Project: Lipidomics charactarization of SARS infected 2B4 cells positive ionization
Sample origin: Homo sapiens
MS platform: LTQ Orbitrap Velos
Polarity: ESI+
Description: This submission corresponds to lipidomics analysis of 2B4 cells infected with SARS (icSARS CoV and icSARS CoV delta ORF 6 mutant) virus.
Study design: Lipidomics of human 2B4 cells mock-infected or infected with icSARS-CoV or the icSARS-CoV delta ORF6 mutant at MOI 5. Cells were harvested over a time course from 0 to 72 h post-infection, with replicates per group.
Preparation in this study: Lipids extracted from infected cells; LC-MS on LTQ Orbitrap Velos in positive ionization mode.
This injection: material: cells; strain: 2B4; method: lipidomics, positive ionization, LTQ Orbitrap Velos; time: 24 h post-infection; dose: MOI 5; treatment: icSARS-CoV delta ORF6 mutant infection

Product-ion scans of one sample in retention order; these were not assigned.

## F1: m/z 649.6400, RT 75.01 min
# Ion m/z, RelativeIntensity [%]
632.6548, 59.98
631.6184, 100.00
619.7219, 12.24
593.4431, 13.88
393.4193, 89.97
392.4275, 97.29
391.4703, 54.34
384.4603, 12.59
375.4474, 50.63
374.4134, 49.37
373.4111, 38.03
365.3639, 13.84
364.4424, 15.86
363.4434, 6.93
339.3468, 20.03
332.3396, 7.08
310.3019, 6.90
309.3740, 7.57
297.3260, 14.49
281.2773, 14.92
264.1642, 7.07
239.2295, 27.39
223.2216, 8.67
211.1057, 15.85
183.1609, 20.48
169.1307, 19.82
149.1445, 7.09
141.1310, 8.98

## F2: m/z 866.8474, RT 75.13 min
# Ion m/z, RelativeIntensity [%]
849.4804, 31.83
848.5502, 5.42
807.7648, 7.68
782.6489, 95.63
781.9828, 8.13
749.7108, 4.09
735.7330, 18.80
625.5928, 6.50
611.6353, 5.44
607.6424, 40.00
593.6647, 99.90
591.7458, 6.35
586.6041, 5.46
585.6783, 8.84
580.4936, 9.38
579.5649, 70.53
578.7800, 6.12
567.6649, 4.75
566.8698, 6.69
565.6182, 100.00
551.5822, 6.88
537.5338, 10.19
512.4407, 4.44
511.3434, 8.37
510.2854, 7.75
509.2762, 6.61
463.2898, 13.33
283.0139, 3.82

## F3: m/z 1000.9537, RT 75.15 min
# Ion m/z, RelativeIntensity [%]
983.8841, 100.00
982.3765, 9.28
973.8184, 6.31
915.6848, 5.59
823.7446, 6.97
798.5726, 5.21
746.4943, 5.55
744.8546, 13.28
726.8773, 5.48
720.6628, 7.59
717.7209, 5.20
715.7419, 22.08
701.6743, 24.92
699.7770, 5.41
690.5046, 6.90
671.5332, 5.50
655.6036, 5.94
649.9486, 7.19
646.0290, 5.34
643.6472, 5.55
633.4909, 9.57
604.6483, 6.37
603.7294, 20.31
592.3729, 6.36
538.6546, 7.72
404.2785, 5.48
353.2366, 6.13
341.3280, 5.57

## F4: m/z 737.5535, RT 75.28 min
# Ion m/z, RelativeIntensity [%]
720.8929, 37.65
719.9579, 45.71
713.4976, 14.65
710.3769, 9.06
679.4415, 28.34
664.6714, 12.37
663.5228, 100.00
650.6703, 11.86
645.7407, 9.91
640.7453, 11.07
639.8120, 10.80
625.5650, 8.47
613.6188, 20.81
608.6282, 13.17
607.4371, 20.73
601.4993, 21.61
569.6406, 9.36
475.4476, 33.84
458.4934, 9.41
455.3689, 15.53
397.4352, 8.75
382.7970, 17.01
271.2839, 14.72
268.2622, 10.41
261.1750, 11.76
245.2651, 18.74
227.2070, 13.86
184.1111, 47.07

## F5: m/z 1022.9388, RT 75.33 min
# Ion m/z, RelativeIntensity [%]
1006.9371, 4.17
1006.0531, 55.61
1004.7940, 3.25
962.8832, 4.01
802.4953, 4.52
765.7634, 4.01
742.7891, 3.21
740.7576, 3.53
739.5899, 2.58
738.7309, 10.38
737.8055, 5.73
720.8261, 3.24
712.8392, 4.05
710.6388, 2.83
699.6301, 3.28
696.3807, 3.51
690.9492, 3.97
681.6328, 3.24
677.7855, 100.00
664.6909, 7.54
655.1721, 4.50
653.7354, 4.13
625.7586, 6.14
606.7465, 2.77
601.6187, 2.56
441.4727, 5.79
425.4722, 4.61
309.2425, 5.36

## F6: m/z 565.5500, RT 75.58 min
# Ion m/z, RelativeIntensity [%]
556.9871, 3.32
548.4794, 25.93
547.4579, 17.14
503.6092, 5.46
436.4200, 3.33
423.3238, 4.60
341.3274, 16.67
325.3193, 4.13
313.2776, 4.57
309.2858, 100.00
299.2831, 6.52
298.2617, 3.97
297.2873, 34.01
291.3109, 27.34
281.3322, 23.69
257.2166, 3.72
253.2359, 44.43
239.1916, 23.44
235.2845, 5.49
225.1887, 6.45
197.1222, 23.13
183.1236, 20.67
155.1939, 14.55
141.1647, 19.01
127.1091, 15.62
125.1453, 3.78
123.1533, 4.97
113.1504, 7.39

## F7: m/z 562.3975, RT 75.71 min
# Ion m/z, RelativeIntensity [%]
545.4597, 69.56
544.5917, 100.00
543.7006, 5.70
532.8505, 12.23
526.6566, 26.02
520.3013, 9.42
506.3172, 15.68
487.4470, 14.82
485.3040, 5.66
483.3979, 7.02
471.5307, 5.64
465.5006, 6.59
434.4229, 5.92
426.4660, 8.36
389.4513, 7.29
385.4117, 9.77
374.2874, 7.44
355.4171, 8.35
324.3589, 7.21
323.2318, 6.28
311.2972, 8.35
298.2588, 6.67
296.2228, 10.54
280.2554, 28.42
279.2256, 17.45
255.2628, 6.26
252.2963, 6.84
227.1154, 7.04

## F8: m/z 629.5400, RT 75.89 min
# Ion m/z, RelativeIntensity [%]
612.4732, 2.99
611.4109, 3.56
573.7333, 1.66
555.5121, 2.97
346.3781, 4.04
345.2729, 24.29
343.3123, 27.49
342.2801, 39.14
341.2872, 100.00
339.3441, 1.89
327.3475, 1.95
289.2021, 7.70
287.3533, 1.59
271.1966, 9.85
270.2000, 2.26
267.2367, 5.02
264.2682, 1.77
215.1610, 1.85
203.1056, 2.54
201.2016, 2.90
189.1337, 3.77
187.1223, 2.52
175.1033, 3.92
173.2086, 2.22
163.1047, 3.52
159.1241, 1.88
149.1269, 2.56
145.0534, 2.06

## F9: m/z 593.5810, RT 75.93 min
# Ion m/z, RelativeIntensity [%]
585.2404, 40.53
576.4199, 9.97
575.5914, 17.18
537.4036, 2.98
534.4683, 3.91
519.8021, 2.84
459.1632, 6.82
443.8607, 4.58
337.3806, 6.21
327.2298, 11.89
325.2913, 20.37
319.3249, 4.14
310.2878, 10.43
309.3164, 100.00
307.2203, 4.56
291.2988, 21.74
267.2715, 14.56
255.3112, 2.96
253.2175, 59.81
225.2807, 7.97
211.1946, 21.69
197.2264, 9.37
183.2348, 22.92
169.1970, 20.69
165.1884, 3.70
155.1621, 8.03
137.1310, 3.54
113.1259, 8.42

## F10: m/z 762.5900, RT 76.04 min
# Ion m/z, RelativeIntensity [%]
745.8076, 1.09
744.5379, 3.86
727.4505, 1.17
621.5789, 4.38
577.5648, 10.33
505.4877, 1.74
378.2847, 2.91
186.0793, 9.77
185.0076, 23.96
184.0114, 100.00

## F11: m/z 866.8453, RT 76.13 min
# Ion m/z, RelativeIntensity [%]
849.9557, 6.47
849.1963, 7.32
848.3788, 15.84
808.7223, 5.02
807.6193, 13.88
806.4715, 5.87
783.7155, 12.68
782.5936, 100.00
781.5803, 10.27
735.5707, 12.73
731.1009, 6.21
716.2723, 8.30
683.8126, 8.49
611.6276, 5.80
608.3546, 5.08
607.6017, 10.55
593.6406, 21.07
592.5343, 6.14
586.5978, 8.69
585.5945, 11.98
579.5564, 28.49
565.5884, 30.64
538.5789, 5.46
537.5552, 5.39
523.4690, 5.40
510.2726, 5.31
509.3682, 6.90
463.3560, 5.10

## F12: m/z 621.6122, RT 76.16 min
# Ion m/z, RelativeIntensity [%]
613.6146, 17.29
605.4248, 15.96
604.4598, 25.24
603.6300, 43.00
567.4892, 9.55
565.3952, 16.11
561.7101, 8.12
527.4199, 7.23
521.2468, 6.94
487.2514, 6.09
375.4300, 7.87
365.3283, 100.00
309.3805, 54.13
297.3051, 37.27
295.1502, 7.72
281.2563, 13.12
267.2917, 11.89
257.2425, 7.25
253.2460, 35.59
239.2078, 42.54
211.1769, 39.39
197.2141, 28.61
183.1983, 30.02
169.2113, 25.90
155.1683, 37.43
141.1572, 40.07
127.1246, 12.73
113.0622, 10.32

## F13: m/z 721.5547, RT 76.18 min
# Ion m/z, RelativeIntensity [%]
704.5484, 32.37
703.8771, 11.01
679.8068, 1.94
661.5406, 20.81
648.2786, 1.24
634.6187, 1.17
623.4565, 1.45
615.6183, 1.35
606.5243, 24.60
605.5153, 4.40
597.6526, 15.39
596.2189, 2.32
595.3603, 26.68
580.7002, 10.79
578.5962, 3.55
565.4022, 1.18
497.4131, 1.60
482.5236, 2.18
469.7521, 1.58
465.4117, 2.62
394.2660, 1.20
339.3876, 1.24
285.2270, 1.60
267.1167, 1.72
186.1519, 1.75
185.1041, 20.32
184.0161, 100.00
166.0532, 1.54

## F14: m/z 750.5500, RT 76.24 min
# Ion m/z, RelativeIntensity [%]
733.5201, 4.38
732.4897, 33.96
708.6373, 1.33
707.4879, 4.68
691.7759, 1.38
690.6910, 1.13
663.4851, 2.33
628.0814, 2.12
626.9728, 2.86
609.6536, 9.02
511.4130, 1.32
510.5330, 2.59
496.8780, 1.15
479.4531, 1.63
412.3282, 2.83
392.2774, 29.17
390.3245, 82.18
387.3882, 52.25
386.4570, 2.47
366.3983, 3.40
365.2180, 7.14
364.2617, 100.00
361.2597, 18.81
359.2265, 10.05
201.1239, 2.12
185.9759, 1.32
184.1296, 6.03
177.1113, 1.17

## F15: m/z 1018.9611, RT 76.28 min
# Ion m/z, RelativeIntensity [%]
1001.9968, 10.05
745.7724, 13.12
720.6227, 1.56
719.7245, 71.68
717.7440, 96.73
691.6939, 16.59
689.7549, 15.06
663.6912, 6.51
661.6871, 3.00
635.7101, 2.92
633.6166, 26.61
607.7084, 1.24
606.7752, 1.81
605.5822, 100.00
577.6499, 5.17

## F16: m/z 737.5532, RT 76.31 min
# Ion m/z, RelativeIntensity [%]
721.3094, 8.84
719.8177, 45.63
702.7480, 16.58
695.9360, 9.52
663.4816, 25.52
659.1202, 7.98
625.5515, 11.24
622.2751, 14.76
613.6848, 31.34
608.6938, 7.60
601.6414, 23.28
598.9542, 7.70
593.6227, 9.52
591.6467, 17.69
557.5964, 7.68
555.6158, 9.72
519.6059, 8.13
513.1381, 10.41
475.3354, 29.18
466.5132, 13.74
465.4159, 13.72
453.2665, 9.15
451.8890, 9.82
421.5004, 7.63
299.0505, 7.62
265.2522, 7.35
263.2731, 100.00
184.0735, 21.22

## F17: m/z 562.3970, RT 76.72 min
# Ion m/z, RelativeIntensity [%]
559.2738, 16.69
545.4620, 22.85
544.5081, 100.00
541.0709, 14.07
527.4985, 5.72
516.3595, 6.57
510.5089, 10.23
506.5921, 14.51
504.3658, 5.71
492.4216, 9.85
488.2932, 8.15
485.2693, 8.26
480.3159, 7.37
459.3126, 7.59
451.1969, 10.57
433.3148, 6.68
427.0896, 9.67
418.3766, 5.84
406.8864, 12.57
399.2542, 5.01
352.3254, 8.90
341.4111, 7.60
325.3407, 6.87
312.1741, 7.29
288.0683, 9.83
280.1982, 7.65
241.0476, 4.85
227.2304, 13.24

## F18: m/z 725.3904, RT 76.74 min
# Ion m/z, RelativeIntensity [%]
717.1349, 8.42
709.3216, 2.98
708.3471, 39.45
707.6321, 38.99
706.7655, 6.61
697.8606, 1.61
682.6207, 9.56
669.4341, 2.29
667.4504, 2.84
666.5467, 100.00
627.5325, 6.84
601.5517, 12.96
584.4175, 4.06
579.7083, 1.47
368.3658, 2.11
365.2371, 80.18
364.2372, 85.74
362.3216, 33.40
361.2104, 22.52
351.4019, 53.32
350.7613, 1.44
340.0133, 22.90
266.2402, 4.44
235.8155, 2.01
221.0715, 2.36
195.2401, 2.50
177.1913, 2.32
175.0108, 1.59

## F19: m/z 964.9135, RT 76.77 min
# Ion m/z, RelativeIntensity [%]
947.6686, 1.11
719.8235, 1.96
692.6077, 2.22
691.6854, 100.00
665.6302, 1.71
664.7274, 1.91
663.7236, 11.35
635.6692, 2.06
607.8742, 1.77
579.7051, 4.90
578.7205, 2.69
577.5193, 1.27
565.6194, 1.08
551.5274, 59.23

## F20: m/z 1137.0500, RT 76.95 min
# Ion m/z, RelativeIntensity [%]
863.8731, 100.00
862.8622, 58.25
861.9182, 7.46
835.9040, 25.71
834.8196, 18.91
833.7383, 3.77

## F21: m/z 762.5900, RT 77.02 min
# Ion m/z, RelativeIntensity [%]
745.7366, 1.72
744.6698, 3.07
638.8345, 1.16
621.6866, 3.15
577.5827, 14.15
563.5743, 1.14
506.4673, 1.51
497.4012, 1.38
491.5970, 1.27
478.3658, 1.23
385.3080, 1.94
378.3124, 4.20
186.0055, 7.79
185.0029, 21.53
184.0298, 100.00

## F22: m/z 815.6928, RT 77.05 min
# Ion m/z, RelativeIntensity [%]
799.1611, 3.53
797.8163, 17.54
773.6153, 2.78
772.5367, 1.29
757.5503, 12.41
756.5899, 6.08
728.6461, 1.07
701.5842, 2.50
692.3433, 1.02
685.6226, 1.24
674.7089, 2.68
657.1147, 1.32
653.7701, 1.62
652.6879, 1.12
633.6859, 1.55
632.8531, 1.04
630.6759, 8.39
573.4559, 1.29
559.5842, 2.21
533.6156, 1.34
506.3019, 1.06
505.1744, 1.47
476.3632, 1.46
432.4614, 1.12
185.0069, 2.58
183.9969, 100.00

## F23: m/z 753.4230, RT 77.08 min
# Ion m/z, RelativeIntensity [%]
744.9338, 4.57
736.5034, 16.58
735.6655, 30.52
710.5241, 2.80
709.8058, 2.53
694.5817, 1.48
671.4090, 1.35
666.4585, 1.98
665.5966, 1.92
629.6078, 1.98
628.8992, 1.26
612.6761, 10.71
611.5615, 1.36
508.6583, 1.50
487.4211, 1.18
393.2847, 78.66
392.2924, 100.00
391.2927, 2.59
390.4015, 7.85
379.3943, 41.77
365.2939, 7.11
364.3356, 8.23
363.2571, 1.37
362.3106, 18.57
361.2969, 33.86
339.9623, 6.94
279.2734, 2.92
199.0004, 1.24

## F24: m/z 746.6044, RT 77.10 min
# Ion m/z, RelativeIntensity [%]
729.4283, 2.14
728.3544, 1.53
704.6088, 3.83
703.5728, 12.99
687.5222, 1.22
649.8164, 1.14
623.6720, 1.84
622.6127, 1.40
606.6337, 3.64
605.5907, 100.00
563.5911, 1.04
184.9382, 1.92
184.0272, 89.01

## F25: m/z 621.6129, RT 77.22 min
# Ion m/z, RelativeIntensity [%]
604.4818, 71.71
603.4560, 70.04
577.5615, 19.04
575.3941, 18.38
566.4927, 17.13
565.3719, 18.40
533.6265, 11.80
509.4331, 12.04
383.4587, 14.21
365.4484, 40.49
364.3307, 14.03
340.3839, 11.97
337.3801, 100.00
325.2992, 35.20
309.3462, 20.43
297.3159, 38.49
281.3221, 94.64
267.3074, 41.93
253.2195, 32.77
239.1541, 21.72
231.1175, 13.55
225.2193, 37.40
211.1787, 42.33
197.2525, 31.58
179.2268, 11.25
155.1354, 82.14
151.0803, 14.74
141.1669, 25.35

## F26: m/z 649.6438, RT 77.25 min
# Ion m/z, RelativeIntensity [%]
633.5869, 25.48
632.6286, 100.00
631.6622, 97.36
619.7134, 22.47
593.4971, 16.80
592.4454, 13.55
581.4368, 8.50
575.6152, 12.44
519.9161, 9.29
515.7191, 9.47
394.4047, 14.52
375.4225, 91.50
369.3143, 9.88
339.3302, 14.55
337.3800, 65.69
298.2982, 10.45
297.3323, 78.59
281.3163, 21.61
277.2898, 9.16
267.3237, 39.37
265.3169, 12.24
264.3138, 11.32
253.3116, 39.08
225.1758, 43.70
211.2172, 35.58
183.1512, 36.68
155.1849, 22.27
141.1224, 22.67

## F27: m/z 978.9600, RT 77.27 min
# Ion m/z, RelativeIntensity [%]
961.9005, 29.62
934.6249, 12.71
894.7953, 35.20
817.6693, 25.04
783.9072, 30.52
733.8528, 35.08
723.9407, 38.83
705.8669, 100.00
705.1855, 32.15
697.6647, 16.50
696.8015, 19.60
695.6514, 20.97
691.7122, 75.56
679.7761, 18.53
677.8288, 68.90
654.9348, 26.01
651.6327, 51.28
649.5610, 28.67
633.6631, 39.68
593.8789, 21.88
580.5944, 14.66
577.5972, 17.54
575.4962, 34.25
568.1569, 13.48
565.3692, 86.78
551.6548, 17.56
411.3975, 18.68
392.2640, 12.73

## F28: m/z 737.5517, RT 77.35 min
# Ion m/z, RelativeIntensity [%]
720.6443, 14.78
719.7576, 36.79
705.3827, 4.55
704.5730, 8.82
701.5536, 5.57
681.4156, 10.01
677.5049, 7.01
663.4955, 40.82
632.5060, 5.76
626.4594, 8.01
622.6657, 6.05
613.6028, 8.70
611.5657, 6.24
601.6259, 15.00
597.6192, 8.15
596.5153, 5.63
591.4984, 9.16
590.3967, 5.09
573.4086, 4.91
475.4143, 19.49
451.2123, 6.26
319.2903, 6.88
309.3400, 5.36
263.2681, 100.00
236.1497, 4.60
186.1130, 6.06
184.0866, 14.87
163.0518, 6.54

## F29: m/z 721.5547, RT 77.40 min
# Ion m/z, RelativeIntensity [%]
706.4222, 3.38
705.1937, 6.22
704.3284, 58.40
692.0394, 3.75
686.8358, 4.95
685.4173, 5.11
679.9738, 2.70
677.5052, 2.55
670.2245, 3.43
665.6811, 4.78
661.4890, 41.97
634.6554, 3.14
623.8406, 3.07
620.5754, 3.33
606.4331, 33.13
605.5987, 10.57
597.5630, 12.85
596.4809, 2.67
595.4309, 49.88
580.6497, 6.67
578.4938, 2.57
543.0216, 3.09
469.1740, 10.21
465.3138, 3.12
444.4391, 2.58
185.8380, 4.38
185.0559, 11.99
184.0288, 100.00

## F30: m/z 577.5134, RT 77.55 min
# Ion m/z, RelativeIntensity [%]
577.5197, 100.00
569.6439, 0.79
569.0352, 2.51
560.4057, 0.82
559.5599, 2.00
521.4204, 1.29
504.4819, 0.85
503.5740, 5.26
341.3618, 0.72
323.2866, 0.82
321.3362, 8.73
313.3484, 2.57
303.1253, 0.84
266.2234, 1.46
265.1956, 30.74
247.1571, 5.79
239.1746, 16.72
237.2663, 1.99
221.1864, 2.17
219.2284, 1.04
177.1888, 0.88
165.1300, 0.91
151.1866, 2.61
149.1228, 2.15
137.1161, 2.47
135.0514, 2.62
123.1020, 1.59
121.1295, 1.62
